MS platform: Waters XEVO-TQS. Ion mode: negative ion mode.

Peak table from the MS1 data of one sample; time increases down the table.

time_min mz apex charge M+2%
2.14 330.713 4.7e6 - -
2.14 238.637 2.6e6 - -
2.14 238.701 2.5e6 - -
2.14 336.604 2.3e6 - -
2.14 336.732 2.1e6 - -
2.14 226.150 2.1e6 - -
2.14 231.849 1.6e6 - -
2.14 258.038 1.5e6 - -
2.18 230.312 9.4e6 - -
2.18 225.958 2.6e6 - -
2.18 256.053 2.6e6 - -
2.18 221.732 2.5e6 - -
2.18 332.122 2.3e6 - -
2.18 238.316 2.0e6 - -
2.18 212.511 2.0e6 - -
2.21 234.282 1.2e7 - -
2.21 202.905 3.1e6 - -
2.21 236.139 2.1e6 - -
2.21 336.668 1.8e6 - -
2.21 253.364 1.2e6 - -
2.24 236.459 6.8e6 - -
2.24 236.203 3.4e6 - -
2.24 336.412 3.0e6 - -
2.24 223.653 2.9e6 - -
2.24 221.668 2.5e6 - -
2.24 257.526 2.4e6 - -
2.24 221.475 2.4e6 - -
2.24 336.988 1.8e6 - -
2.24 212.767 1.6e6 - -
2.24 257.846 1.2e6 - -
2.28 236.267 5.7e6 - -
2.28 238.444 2.4e6 - -
2.28 223.397 2.1e6 - -
2.31 157.055 2.9e6 - -
2.31 183.054 2.4e6 - -
2.31 255.093 2.4e6 - -
2.31 189.714 2.3e6 - -
2.31 324.630 2.2e6 - -
2.31 224.229 2.1e6 - -
2.31 254.901 1.9e6 - -
2.31 141.046 1.7e6 - -
2.31 156.927 1.5e6 - -
2.34 237.036 8.3e6 - -
2.34 332.570 7.8e6 - -
2.34 332.506 6.4e6 - -
2.34 135.346 5.6e6 - -
2.34 331.033 5.3e6 - -
2.34 59.393 4.8e6 - -
2.34 169.094 4.5e6 - -
2.34 136.115 4.0e6 - -
2.34 183.246 3.1e6 - -
2.34 187.793 2.7e6 - -
2.34 221.540 2.6e6 - -
2.34 238.829 2.5e6 - -
2.34 258.038 2.5e6 - -
2.34 222.052 2.2e6 - -
2.34 156.223 2.2e6 - -
2.34 221.860 2.1e6 - -
2.34 183.311 2.1e6 - -
2.34 225.510 1.7e6 - -
2.34 222.244 1.7e6 - -
2.34 322.517 1.5e6 - -
2.34 336.284 1.3e6 - -
2.34 187.601 1.3e6 - -
2.38 135.282 8.9e6 - -
2.38 236.844 8.3e6 - -
2.38 168.710 5.6e6 - -
2.38 224.165 4.4e6 - -
2.38 334.747 3.4e6 - -
2.38 137.332 2.8e6 - -
2.38 212.703 2.8e6 - -
2.38 159.169 2.6e6 - -
2.38 336.540 2.6e6 - -
2.38 156.863 2.5e6 - -
2.38 221.604 2.1e6 - -
2.38 182.734 2.1e6 - -
2.38 238.573 2.1e6 - -
2.38 213.279 1.8e6 - -
2.38 188.754 1.5e6 - -
2.41 203.034 4.4e6 - -
2.41 237.292 4.3e6 - -
2.41 168.582 3.9e6 - -
2.41 203.290 3.7e6 - -
2.41 182.862 3.3e6 - -
2.41 58.240 3.0e6 - -
2.41 158.144 2.9e6 - -
2.41 328.536 2.6e6 - -
2.41 182.798 2.5e6 - -
2.41 223.333 2.5e6 - -
2.41 62.019 2.4e6 - -
2.41 212.831 2.4e6 - -
2.41 157.888 2.3e6 - -
2.41 253.684 2.2e6 - -
2.41 225.446 2.0e6 - -
2.41 158.720 1.9e6 - -
2.41 224.997 1.8e6 - -
2.41 156.671 1.7e6 - -
2.41 258.167 1.6e6 - -
2.41 279.041 1.4e6 - -
2.41 329.048 1.1e6 - -
2.45 58.433 8.2e6 - -
2.45 137.204 7.3e6 - -
2.45 133.297 7.2e6 - -
2.45 137.139 6.3e6 - -
2.45 223.781 5.3e6 - -
2.45 334.811 4.3e6 - -
2.45 223.589 4.0e6 - -
2.45 136.179 3.8e6 - -
2.45 224.037 3.7e6 - -
2.45 133.361 3.3e6 - -
2.45 223.845 3.3e6 - -
2.45 169.351 3.2e6 - -
2.45 183.182 3.0e6 - -
2.45 212.575 2.3e6 - -
2.45 324.887 2.2e6 - -
2.45 182.606 2.2e6 - -
2.45 169.415 2.1e6 - -
2.45 257.270 2.1e6 - -
2.45 212.895 2.0e6 - -
2.45 224.677 1.8e6 - -
2.45 112.997 1.5e6 - -
2.45 226.086 1.5e6 - -
2.45 224.549 1.1e6 - -
2.48 168.774 4.3e6 - -
2.48 234.154 4.1e6 - -
2.48 223.461 3.1e6 - -
2.48 328.984 2.9e6 - -
2.48 322.838 2.7e6 - -
2.48 202.585 2.6e6 - -
2.48 225.702 2.2e6 - -
2.48 182.990 2.2e6 - -
2.48 213.087 2.1e6 - -
2.48 168.454 2.0e6 - -
2.48 189.330 2.0e6 - -
2.48 160.065 2.0e6 - -
2.48 253.940 1.9e6 - -
2.48 158.272 1.8e6 - -
2.48 222.116 1.7e6 - -
2.48 62.147 1.7e6 - -
2.48 224.293 1.6e6 - -
2.48 226.854 1.3e6 - -
2.51 253.748 2.5e6 - -
2.55 230.248 6.8e6 - -
2.55 212.639 3.4e6 - -
2.55 257.782 2.3e6 - -
2.55 178.700 2.3e6 - -
2.62 236.395 7.0e6 - -
2.62 230.184 3.5e6 - -
2.62 225.766 3.0e6 - -
2.62 257.590 1.9e6 - -
2.62 257.846 1.8e6 - -
2.65 225.894 3.6e6 - -
2.65 224.101 2.4e6 - -
2.65 238.765 1.9e6 - -
2.68 330.457 4.1e6 - -
2.68 329.113 2.4e6 - -
2.68 180.877 2.4e6 - -
2.68 324.374 2.3e6 - -
2.68 141.110 2.2e6 - -
2.68 233.962 2.2e6 - -
2.68 232.041 1.7e6 - -
2.68 325.079 1.7e6 - -
2.68 180.941 1.7e6 - -
2.68 233.514 1.5e6 - -
2.68 239.149 1.4e6 - -
2.72 133.297 9.3e6 - -
2.72 135.346 5.7e6 - -
2.72 133.361 4.6e6 - -
2.72 61.699 3.5e6 - -
2.72 169.351 3.0e6 - -
2.72 61.891 2.9e6 - -
2.72 256.182 2.7e6 - -
2.72 328.856 2.6e6 - -
2.72 157.440 2.1e6 - -
2.72 325.143 1.9e6 - -
2.72 224.869 1.9e6 - -
2.72 257.462 1.7e6 - -
2.72 328.536 1.7e6 - -
2.72 324.695 1.6e6 - -
2.72 225.958 1.6e6 - -
2.72 169.479 1.5e6 - -
2.75 135.282 1.2e7 - -
2.75 137.139 8.9e6 - -
2.75 136.819 8.8e6 - -
2.75 134.258 3.7e6 - -
2.75 221.924 3.1e6 - -
2.75 203.162 3.1e6 - -
2.75 156.223 2.8e6 - -
2.75 255.221 2.8e6 - -
2.75 61.955 2.6e6 - -
2.75 189.778 2.1e6 - -
2.75 203.354 2.0e6 - -
2.75 225.382 2.0e6 - -
2.75 190.098 1.8e6 - -
2.75 324.502 1.7e6 - -
2.75 222.052 1.6e6 - -
2.75 238.508 1.6e6 - -
2.75 188.882 1.6e6 - -
2.79 58.433 1.2e7 - -
2.79 235.307 6.2e6 - -
